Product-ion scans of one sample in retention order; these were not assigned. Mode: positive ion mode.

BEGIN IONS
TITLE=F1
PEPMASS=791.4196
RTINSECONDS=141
164.086 100
192.083 57
220.080 46
310.148 28
352.147 12
391.175 23
445.221 61
446.228 19
500.265 14
501.251 69
502.255 24
600.319 84
601.325 46
791.421 43
END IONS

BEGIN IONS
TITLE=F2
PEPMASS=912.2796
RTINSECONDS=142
140.084 32
171.986 22
196.023 16
200.111 18
210.041 100
211.044 10
214.037 34
228.053 45
228.144 21
399.151 23
623.196 8
625.190 10
814.286 8
850.268 9
END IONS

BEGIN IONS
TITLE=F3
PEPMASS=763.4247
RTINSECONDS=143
134.072 21
164.086 64
165.088 8
204.121 15
232.118 100
233.120 14
288.148 14
319.192 3
331.192 20
332.194 4
522.294 35
523.296 19
649.396 23
650.399 11
END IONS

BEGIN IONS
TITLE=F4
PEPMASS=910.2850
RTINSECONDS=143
140.083 36
158.095 11
171.985 15
196.025 11
200.110 22
210.041 100
211.044 15
214.037 27
228.053 46
228.143 12
399.152 33
623.200 9
850.260 10
852.266 10
END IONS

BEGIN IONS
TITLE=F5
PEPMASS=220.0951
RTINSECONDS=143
92.019 29
93.023 6
115.026 43
128.036 68
129.039 8
142.041 20
143.049 100
144.053 7
178.056 5
202.059 10
204.061 7
205.071 19
218.082 11
220.095 51
END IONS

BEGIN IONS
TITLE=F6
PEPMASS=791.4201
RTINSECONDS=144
164.086 69
165.090 20
192.083 38
220.081 41
310.147 33
352.145 18
391.170 25
445.221 76
501.251 63
502.253 32
600.320 100
601.324 35
789.406 18
791.423 52
END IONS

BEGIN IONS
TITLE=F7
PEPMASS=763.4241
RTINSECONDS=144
134.072 23
164.085 72
165.089 8
204.120 17
232.117 100
233.122 12
288.148 10
331.192 18
332.196 4
522.294 38
523.296 17
649.396 26
650.399 9
651.405 3
END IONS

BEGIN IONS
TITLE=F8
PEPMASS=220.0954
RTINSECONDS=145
92.019 30
93.027 6
115.028 49
116.031 6
128.037 55
129.041 6
142.042 19
143.049 100
202.060 7
203.067 6
204.065 17
205.070 14
218.079 8
220.095 49
END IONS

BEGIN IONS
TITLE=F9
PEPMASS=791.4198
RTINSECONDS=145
164.086 100
192.083 40
220.080 54
310.147 45
352.145 13
391.174 35
445.221 60
446.227 20
500.269 17
501.251 78
502.251 27
600.319 93
601.327 31
791.420 42
END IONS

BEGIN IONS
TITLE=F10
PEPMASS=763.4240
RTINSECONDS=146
134.072 16
156.080 3
164.086 64
165.088 9
204.121 16
232.118 100
233.121 14
288.146 12
331.193 19
332.194 3
522.295 34
523.298 14
649.396 27
650.398 9
END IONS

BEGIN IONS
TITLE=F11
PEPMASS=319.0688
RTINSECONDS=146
103.026 36
104.028 2
127.029 26
128.036 19
129.040 3
145.041 36
146.045 5
147.005 2
155.038 100
156.040 12
190.997 7
319.067 3
END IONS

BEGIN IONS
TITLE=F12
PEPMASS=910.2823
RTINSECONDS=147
140.083 50
158.095 10
171.986 13
182.007 22
200.019 28
200.110 27
210.042 100
228.053 67
228.144 12
399.153 35
587.220 14
623.195 17
850.262 18
852.256 11
END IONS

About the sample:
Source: Lyngbya sp.
Acquired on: impact HD
Setting: Papua New Guinea
Shrimp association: shrimp
Latitude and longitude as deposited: 4.27 S, 152.34 E
Material: cyanobacterial biomass
Extract: dichloromethane-methanol (2:1)
Project: Moorena bouillonii extracts
MassIVE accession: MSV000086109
